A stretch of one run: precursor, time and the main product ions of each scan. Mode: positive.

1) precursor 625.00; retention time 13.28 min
149.024 7
201.047 8
279.095 9
284.296 100
285.300 19
340.359 22
366.375 94
367.378 24
441.299 19
494.254 6

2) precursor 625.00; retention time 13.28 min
149.024 9
201.047 13
279.094 12
284.296 100
285.299 19
340.359 14
366.374 90
367.378 24
441.299 24
494.254 8

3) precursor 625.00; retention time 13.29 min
149.024 14
201.047 16
279.094 17
284.296 100
285.299 19
366.374 95
367.378 23
441.299 37
442.303 10
494.253 11

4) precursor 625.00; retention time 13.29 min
100.076 18
149.024 25
201.047 36
279.095 35
284.296 100
285.299 19
366.374 96
367.378 24
441.299 68
494.253 22

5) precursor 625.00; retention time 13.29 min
100.076 31
149.024 41
201.048 57
279.094 60
284.296 76
366.374 77
441.299 100
494.255 37
501.378 27
603.318 30

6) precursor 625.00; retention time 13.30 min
100.076 33
149.024 46
201.047 66
279.095 71
284.296 33
366.374 47
441.299 100
494.254 41
501.378 36
603.318 36

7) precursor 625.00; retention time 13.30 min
100.076 40
149.023 46
201.047 75
279.094 77
366.374 46
441.299 100
442.302 24
494.253 44
501.378 46
603.315 49

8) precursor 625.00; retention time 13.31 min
100.076 44
117.091 27
149.024 49
201.047 78
279.095 87
366.375 52
441.299 100
494.254 43
501.378 55
603.317 60

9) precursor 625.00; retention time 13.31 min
100.076 48
149.024 56
201.047 87
279.094 100
366.374 56
441.298 93
494.254 41
501.377 65
603.316 69
621.431 33

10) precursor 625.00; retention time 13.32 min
100.076 43
149.024 50
201.047 100
279.094 93
366.374 54
441.299 93
494.253 34
501.378 67
603.316 69
621.431 39

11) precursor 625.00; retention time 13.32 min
100.076 50
149.024 60
201.048 100
227.201 34
279.094 96
366.374 47
441.299 99
501.377 74
603.316 77
621.432 43

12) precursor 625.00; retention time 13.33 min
100.076 53
117.092 35
149.024 68
201.047 99
227.201 43
279.094 100
441.298 99
501.377 78
603.316 87
621.431 59

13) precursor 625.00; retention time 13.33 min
100.077 49
117.092 36
149.024 65
201.047 100
227.201 45
279.094 92
441.298 92
501.378 71
603.316 78
621.431 52

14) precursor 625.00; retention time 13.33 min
100.076 47
117.092 36
149.024 70
201.047 98
227.201 47
279.095 100
441.299 92
501.377 73
603.316 75
621.433 48

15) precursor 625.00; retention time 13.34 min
100.077 48
149.024 64
201.047 94
227.201 41
279.095 100
318.226 35
441.299 91
501.378 78
603.317 81
621.433 47

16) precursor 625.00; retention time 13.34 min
100.076 44
149.024 59
201.047 95
227.201 42
279.095 100
318.226 32
441.300 90
501.377 74
603.316 81
621.432 49

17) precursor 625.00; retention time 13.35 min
100.076 45
117.092 32
149.024 61
201.047 100
227.202 41
279.094 94
441.299 91
501.378 82
603.316 83
621.433 59

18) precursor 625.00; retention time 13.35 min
100.076 44
149.024 63
201.047 100
227.201 49
279.094 95
441.299 95
493.350 40
501.377 88
603.316 91
621.432 75

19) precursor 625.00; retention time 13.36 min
149.024 62
201.047 87
227.202 57
279.094 95
327.255 52
441.299 93
493.350 55
501.378 100
603.316 93
621.433 96

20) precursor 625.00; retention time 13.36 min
149.024 47
201.047 77
227.202 60
279.094 81
327.254 53
441.300 76
493.352 57
501.377 93
603.316 87
621.434 100

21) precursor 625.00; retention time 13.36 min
149.024 37
201.047 58
227.201 55
279.094 61
327.254 52
441.299 58
493.350 50
501.377 88
603.316 75
621.434 100

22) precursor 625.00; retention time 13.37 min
201.047 56
227.201 51
279.095 53
327.254 46
441.299 44
493.351 41
501.378 81
603.316 69
621.434 100
622.439 34

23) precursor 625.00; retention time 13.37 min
201.047 42
227.201 38
279.094 39
327.254 35
441.299 33
493.352 28
501.377 68
603.315 57
621.435 100
622.437 34

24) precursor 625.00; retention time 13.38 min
149.024 18
201.047 44
227.201 32
279.094 41
327.253 26
441.298 31
501.377 62
603.316 52
621.434 100
622.437 31

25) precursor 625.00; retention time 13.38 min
100.076 21
201.047 49
227.201 36
279.094 49
327.254 20
441.298 26
501.377 57
603.315 48
621.434 100
622.437 33

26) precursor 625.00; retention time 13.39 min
100.076 22
149.024 18
201.047 46
227.201 37
279.094 49
441.300 24
501.377 50
603.316 44
621.434 100
622.438 33

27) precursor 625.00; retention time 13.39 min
100.076 25
149.024 17
201.047 53
227.201 54
279.094 57
441.299 21
501.377 43
603.316 36
621.433 100
622.439 33

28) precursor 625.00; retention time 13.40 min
100.076 27
201.047 59
227.202 72
279.095 61
441.300 19
501.377 36
545.404 16
603.316 35
621.434 100
622.438 33

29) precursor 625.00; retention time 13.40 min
100.076 27
117.091 17
149.023 16
201.047 54
227.202 89
279.094 52
501.376 29
603.316 24
621.434 100
622.438 33

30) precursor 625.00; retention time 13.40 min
100.076 28
201.047 53
227.201 87
279.094 54
441.299 16
501.378 24
545.403 19
603.317 19
621.434 100
622.437 33

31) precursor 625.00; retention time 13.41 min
100.077 25
149.024 15
201.047 44
227.201 69
279.094 44
501.377 17
545.404 19
603.316 14
621.434 100
622.437 33

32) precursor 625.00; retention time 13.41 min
100.076 20
149.024 13
201.047 45
227.201 59
279.095 46
327.254 15
501.377 12
545.403 19
621.434 100
622.438 35

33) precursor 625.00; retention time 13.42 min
100.076 21
117.092 11
149.024 10
201.047 38
227.201 39
279.094 38
327.253 13
545.403 19
621.434 100
622.437 34

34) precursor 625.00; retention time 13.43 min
100.076 20
117.091 9
175.133 10
201.047 40
227.201 50
279.094 40
327.254 16
545.403 22
621.434 100
622.437 36

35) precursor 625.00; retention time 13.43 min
100.076 20
117.091 10
175.134 11
201.047 43
227.201 64
279.094 39
327.254 15
545.403 24
621.434 100
622.438 33

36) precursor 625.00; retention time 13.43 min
100.076 25
117.091 12
201.047 52
227.201 93
228.205 15
279.095 49
327.254 15
545.403 27
621.434 100
622.437 32

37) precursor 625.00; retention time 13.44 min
100.076 25
201.047 46
227.201 100
228.205 14
279.094 47
327.254 12
538.521 12
545.403 27
621.435 79
622.438 27

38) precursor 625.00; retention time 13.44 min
100.076 24
117.091 11
175.134 11
201.047 44
227.201 100
228.205 14
279.094 44
545.402 28
621.434 64
622.438 21

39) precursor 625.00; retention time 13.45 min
100.076 27
117.091 12
175.133 11
201.047 47
227.201 100
228.204 15
279.094 50
545.403 33
621.433 61
622.437 18

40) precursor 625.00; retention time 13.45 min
100.076 32
117.092 15
175.134 14
201.047 70
227.201 100
228.205 14
279.094 67
545.402 40
621.433 60
622.438 19

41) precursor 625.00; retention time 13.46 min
100.076 44
117.091 20
175.134 20
201.047 90
227.201 100
279.094 92
280.097 17
545.402 55
621.432 77
622.437 25

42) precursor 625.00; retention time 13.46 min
100.076 52
117.091 22
175.134 19
201.047 92
227.201 100
279.094 92
457.350 19
545.402 68
621.433 83
622.439 27

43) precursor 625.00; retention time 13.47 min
100.076 44
117.091 19
175.134 18
201.047 82
227.201 100
279.094 91
545.402 60
589.430 19
621.432 79
622.437 23

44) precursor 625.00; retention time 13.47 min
100.076 33
117.091 14
201.047 64
227.201 100
228.205 14
279.095 66
545.403 41
589.431 16
621.433 54
622.438 18

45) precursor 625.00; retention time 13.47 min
100.076 27
117.091 11
201.047 47
227.201 100
228.205 15
279.094 47
545.402 33
589.430 14
621.433 45
622.438 16

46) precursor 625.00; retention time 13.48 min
100.076 24
117.091 10
201.047 44
227.201 100
228.204 14
279.094 44
545.403 28
589.429 15
621.433 37
622.436 12

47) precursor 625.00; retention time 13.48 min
100.076 23
117.091 10
201.047 37
227.201 100
228.204 14
279.094 39
545.403 25
589.430 15
621.433 31
622.437 11

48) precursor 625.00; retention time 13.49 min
100.076 25
117.092 11
201.047 46
227.201 100
228.205 13
279.094 47
457.348 12
545.402 24
589.428 20
621.433 31

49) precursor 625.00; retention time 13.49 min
98.984 19
100.076 32
117.092 16
201.047 61
227.201 100
279.094 60
457.347 19
545.403 25
589.429 27
621.432 32

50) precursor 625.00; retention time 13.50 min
98.984 38
100.076 47
117.092 21
201.047 82
227.201 100
279.094 82
457.347 31
545.403 30
589.430 42
621.429 37

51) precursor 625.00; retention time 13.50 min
98.984 53
100.076 48
117.092 24
201.047 100
227.201 79
279.094 100
457.346 35
545.403 27
589.429 47
621.430 29

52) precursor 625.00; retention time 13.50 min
98.985 52
100.076 48
117.091 22
175.133 24
201.047 100
227.202 77
279.094 99
457.347 38
545.403 21
589.431 48

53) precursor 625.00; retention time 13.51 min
98.985 48
100.076 50
117.091 23
175.134 26
201.047 90
227.201 100
279.094 95
457.347 33
545.403 18
589.429 50

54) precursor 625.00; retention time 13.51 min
98.985 29
100.076 36
117.092 17
175.134 19
201.047 58
227.202 100
279.094 58
443.336 12
457.348 20
589.430 37

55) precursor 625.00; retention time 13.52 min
98.984 16
100.076 28
117.091 15
175.133 15
201.047 57
227.201 100
228.204 14
279.094 53
457.349 15
589.429 31

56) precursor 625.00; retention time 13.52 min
100.076 27
117.091 15
175.133 13
201.047 46
227.201 100
228.204 14
233.176 10
279.094 49
457.349 12
589.429 30

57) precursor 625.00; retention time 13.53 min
100.076 27
117.091 15
175.134 17
201.047 57
227.201 100
228.205 14
233.175 11
279.094 56
457.350 11
589.429 31

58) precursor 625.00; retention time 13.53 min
100.076 35
117.091 18
175.133 17
201.047 60
227.202 100
228.206 14
233.176 13
279.094 57
457.351 12
589.429 39

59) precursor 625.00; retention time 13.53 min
100.076 48
117.091 28
175.134 27
201.047 91
227.201 100
228.205 16
233.175 17
279.094 88
457.350 17
589.429 60

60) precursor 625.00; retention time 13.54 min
100.076 56
117.092 32
133.087 20
175.133 31
201.047 91
227.201 74
233.176 23
279.094 100
457.350 20
589.429 67

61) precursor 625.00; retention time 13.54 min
100.076 45
117.092 29
175.134 28
195.116 24
201.047 100
227.201 42
233.175 19
279.094 96
457.352 20
589.430 54

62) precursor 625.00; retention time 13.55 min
100.076 58
117.091 33
175.133 33
195.116 33
201.047 99
227.202 46
233.176 25
279.095 100
457.352 21
589.430 60

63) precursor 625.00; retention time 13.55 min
100.076 56
117.092 29
133.087 19
175.133 28
195.116 37
201.047 100
227.202 55
233.176 23
279.094 87
589.430 43

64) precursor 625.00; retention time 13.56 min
100.077 56
117.091 29
175.134 30
195.116 37
201.047 100
227.201 79
233.175 24
279.094 93
354.374 24
589.429 35

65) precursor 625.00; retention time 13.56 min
100.076 49
117.091 30
175.133 31
195.115 27
201.047 80
227.201 100
233.176 23
279.094 94
383.314 21
589.429 30

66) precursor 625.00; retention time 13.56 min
100.076 46
117.091 27
175.134 25
201.047 85
227.202 100
233.176 19
279.094 86
380.389 18
383.315 20
589.431 20

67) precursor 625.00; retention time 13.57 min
100.076 41
117.091 25
175.133 26
201.047 84
227.201 100
233.175 18
279.094 85
298.312 18
380.389 18
383.313 21

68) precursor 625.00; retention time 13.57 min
100.076 52
117.091 29
175.134 29
201.047 100
227.202 96
233.175 22
279.094 100
383.314 26
485.254 18
554.518 25

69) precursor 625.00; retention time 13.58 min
100.076 59
117.091 32
175.133 28
201.047 100
227.201 74
279.094 92
383.315 32
485.254 23
553.390 28
554.515 24

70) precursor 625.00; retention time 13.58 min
100.076 52
105.001 33
117.091 28
175.134 33
201.047 96
227.201 38
279.095 100
313.182 39
383.315 31
553.391 61

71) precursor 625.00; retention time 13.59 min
100.076 43
105.001 52
175.134 22
201.047 71
279.094 74
313.182 58
383.315 23
531.408 33
553.391 100
554.393 33

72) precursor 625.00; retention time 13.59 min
100.076 27
105.001 50
117.091 14
201.047 43
279.094 42
313.182 57
345.211 18
531.408 32
553.391 100
554.393 30

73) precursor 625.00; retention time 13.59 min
100.076 17
105.001 46
201.047 32
279.094 33
313.182 54
345.210 18
531.407 31
532.412 10
553.390 100
554.393 32

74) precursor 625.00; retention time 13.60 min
100.076 14
105.001 45
201.047 24
279.095 26
313.182 54
345.210 18
531.408 28
553.391 100
554.394 32
555.392 10

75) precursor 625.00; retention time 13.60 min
100.076 14
105.001 46
201.046 22
279.094 22
313.182 51
345.210 18
531.409 29
532.413 10
553.391 100
554.394 32

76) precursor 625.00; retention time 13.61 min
100.076 16
105.001 46
201.047 28
279.094 28
313.182 51
345.210 19
531.408 31
553.391 100
554.394 30
555.394 10

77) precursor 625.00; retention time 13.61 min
100.076 23
105.001 46
201.047 38
227.201 15
279.094 38
313.182 54
345.211 18
531.408 32
553.391 100
554.394 29

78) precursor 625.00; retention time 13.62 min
100.076 42
105.001 50
201.047 77
227.201 24
279.094 79
313.182 57
345.211 21
531.407 38
553.391 100
554.393 27

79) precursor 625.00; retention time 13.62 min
100.076 53
105.001 30
117.092 23
175.134 25
201.047 100
227.201 29
279.094 95
313.181 37
531.406 26
553.391 62

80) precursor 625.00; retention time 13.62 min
100.076 61
117.091 22
133.087 18
175.132 23
201.047 100
227.202 21
279.094 99
457.352 18
553.391 28
569.385 38

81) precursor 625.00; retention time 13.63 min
100.076 55
117.091 20
175.134 23
201.047 100
233.176 17
279.094 98
280.098 17
332.240 21
443.336 17
569.384 52

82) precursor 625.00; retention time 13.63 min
100.077 54
117.092 21
175.134 22
201.047 100
279.095 96
280.098 17
332.241 31
494.253 17
569.386 58
570.390 18

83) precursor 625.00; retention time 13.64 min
100.076 53
117.092 23
175.133 20
201.047 99
279.094 100
332.241 43
443.334 18
494.254 19
569.385 74
570.388 22

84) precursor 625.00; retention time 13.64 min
100.076 56
117.091 18
175.134 21
201.047 100
279.094 100
332.241 47
443.335 19
494.253 19
569.385 67
570.389 19

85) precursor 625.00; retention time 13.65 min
100.076 47
117.091 18
133.087 16
175.134 18
201.047 97
279.095 100
280.097 17
332.242 39
494.252 16
569.385 42

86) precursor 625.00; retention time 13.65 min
100.076 55
117.092 19
133.087 18
175.133 18
201.047 100
279.094 100
280.098 20
332.242 39
494.254 17
569.386 25

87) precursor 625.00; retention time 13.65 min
100.076 51
117.092 18
133.087 18
175.133 17
201.047 92
279.094 100
280.098 19
332.242 24
457.350 15
494.255 15

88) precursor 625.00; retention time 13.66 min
100.076 54
117.092 18
133.087 18
175.133 16
201.047 90
279.094 100
280.098 16
332.241 16
443.334 17
457.352 16

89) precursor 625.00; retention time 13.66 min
100.076 54
117.091 17
124.087 13
133.086 13
175.133 17
201.047 100
279.094 97
280.098 18
443.335 17
457.352 14

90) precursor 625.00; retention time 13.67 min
100.076 54
117.092 19
124.088 14
133.086 18
175.134 17
201.048 100
279.095 100
280.099 17
443.336 19
457.352 16

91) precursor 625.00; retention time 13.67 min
100.076 53
117.092 20
124.087 11
133.087 19
175.134 18
201.047 95
279.094 100
280.098 16
443.335 20
457.350 13

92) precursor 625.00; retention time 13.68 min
100.076 54
117.092 19
133.087 17
175.133 16
201.047 100
279.094 98
280.097 17
355.071 18
443.336 20
457.352 17

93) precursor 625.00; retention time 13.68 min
100.076 55
117.091 19
133.087 19
201.047 100
279.094 99
280.097 19
281.052 22
355.071 26
371.102 24
443.334 18

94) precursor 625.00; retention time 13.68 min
100.076 49
175.134 16
201.047 100
279.094 99
281.052 33
355.071 36
371.102 40
427.340 16
429.091 21
443.334 19

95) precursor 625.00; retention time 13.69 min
100.076 51
201.047 100
279.094 100
281.051 49
355.070 48
371.102 56
427.340 23
429.090 28
443.335 22
445.121 23

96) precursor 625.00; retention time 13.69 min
100.076 48
201.047 93
279.094 100
281.052 60
341.019 24
355.071 61
371.102 76
427.340 31
429.089 33
445.121 30

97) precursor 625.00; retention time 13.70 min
100.076 43
201.047 95
279.094 100
281.052 66
341.018 29
355.070 68
371.102 82
427.340 38
429.089 35
445.121 33

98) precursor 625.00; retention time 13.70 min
100.076 40
201.047 100
279.094 99
281.052 72
341.018 29
355.071 69
371.101 80
427.340 44
429.090 40
445.121 35

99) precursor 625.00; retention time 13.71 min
100.076 43
201.047 96
279.094 100
281.051 60
341.019 28
355.070 62
371.101 76
427.340 47
429.090 35
445.121 32

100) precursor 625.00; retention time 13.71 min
100.076 47
201.047 94
279.094 100
281.051 57
355.071 58
371.101 65
427.340 51
429.090 33
445.120 28
581.440 26

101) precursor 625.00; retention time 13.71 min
100.076 42
175.133 20
201.047 89
279.094 100
281.052 40
355.071 40
371.102 49
427.340 47
429.089 23
581.440 30

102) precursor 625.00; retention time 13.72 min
100.076 51
175.134 22
201.047 98
279.094 100
281.051 28
355.070 29
371.102 36
427.340 54
443.335 25
581.439 38

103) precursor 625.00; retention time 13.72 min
100.076 46
117.092 18
175.134 18
201.047 98
279.094 100
355.072 18
371.102 18
427.340 41
443.335 21
581.439 32

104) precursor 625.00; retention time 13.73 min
100.076 44
117.092 19
175.134 17
201.047 100
279.094 100
280.098 18
427.341 44
443.336 19
529.281 18
581.441 23

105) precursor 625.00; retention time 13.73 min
100.076 42
117.091 17
133.087 15
175.134 19
201.047 100
279.094 98
280.097 17
427.340 45
443.334 19
529.280 17

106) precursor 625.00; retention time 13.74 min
100.076 41
117.092 19
175.134 18
201.047 97
279.094 100
280.097 16
427.339 38
443.334 20
529.278 15
611.423 15

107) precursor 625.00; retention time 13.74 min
100.076 49
117.091 19
175.134 20
201.047 100
279.095 99
280.098 15
427.340 38
443.336 25
529.281 15
611.424 20

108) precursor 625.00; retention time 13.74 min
100.076 46
117.092 19
124.087 16
175.133 19
201.047 93
279.094 100
280.098 15
427.340 33
443.334 19
611.424 21

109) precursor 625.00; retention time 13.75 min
100.076 47
117.091 19
124.088 16
175.134 18
201.046 93
279.094 100
280.097 14
427.339 25
443.336 20
611.425 25

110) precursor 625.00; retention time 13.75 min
100.076 49
117.091 16
124.087 15
175.134 18
201.047 96
279.094 100
280.098 15
427.339 20
443.334 19
611.424 26

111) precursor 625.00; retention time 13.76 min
100.076 43
117.091 18
124.087 15
175.133 18
201.047 100
279.094 99
280.098 17
443.335 21
611.423 26
611.924 15

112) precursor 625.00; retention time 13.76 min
100.076 45
117.091 22
124.088 17
175.133 18
201.047 89
279.094 100
280.098 16
443.336 21
611.422 26
611.925 19

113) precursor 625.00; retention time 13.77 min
100.076 46
117.091 19
124.087 14
175.134 18
201.047 100
279.094 99
280.097 15
443.336 23
611.423 29
611.923 19

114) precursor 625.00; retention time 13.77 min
100.076 43
117.091 19
124.087 14
175.133 18
201.047 99
279.094 100
280.099 18
443.335 20
611.424 28
611.925 17

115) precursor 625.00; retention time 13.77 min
100.076 47
117.091 18
124.087 15
175.133 17
201.047 100
279.094 91
443.335 21
471.366 18
611.424 28
611.926 18

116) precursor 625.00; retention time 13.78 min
100.076 50
124.087 18
175.134 21
201.047 100
279.094 96
280.098 18
443.336 24
471.365 20
611.424 30
611.925 19

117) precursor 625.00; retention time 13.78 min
100.076 50
117.092 18
175.133 18
201.047 100
279.094 98
280.098 17
443.336 26
471.367 29
611.424 30
611.926 20

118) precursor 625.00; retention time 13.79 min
100.076 47
117.092 17
175.134 19
201.047 96
279.094 100
280.099 17
443.336 22
471.367 28
611.425 29
611.926 17

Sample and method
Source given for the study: cover crops
Study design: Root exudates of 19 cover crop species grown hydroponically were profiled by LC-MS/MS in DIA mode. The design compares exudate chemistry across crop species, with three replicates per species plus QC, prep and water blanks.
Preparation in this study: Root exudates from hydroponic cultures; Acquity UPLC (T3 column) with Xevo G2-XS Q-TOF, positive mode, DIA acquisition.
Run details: setting: hydroponic; material: root exudate; method: UPLC T3 column, positive mode, Q-TOF DIA
Dataset: CoverCrop RootExudates LCMS/MS DIA
Keywords: cover crops, root exudates
Repository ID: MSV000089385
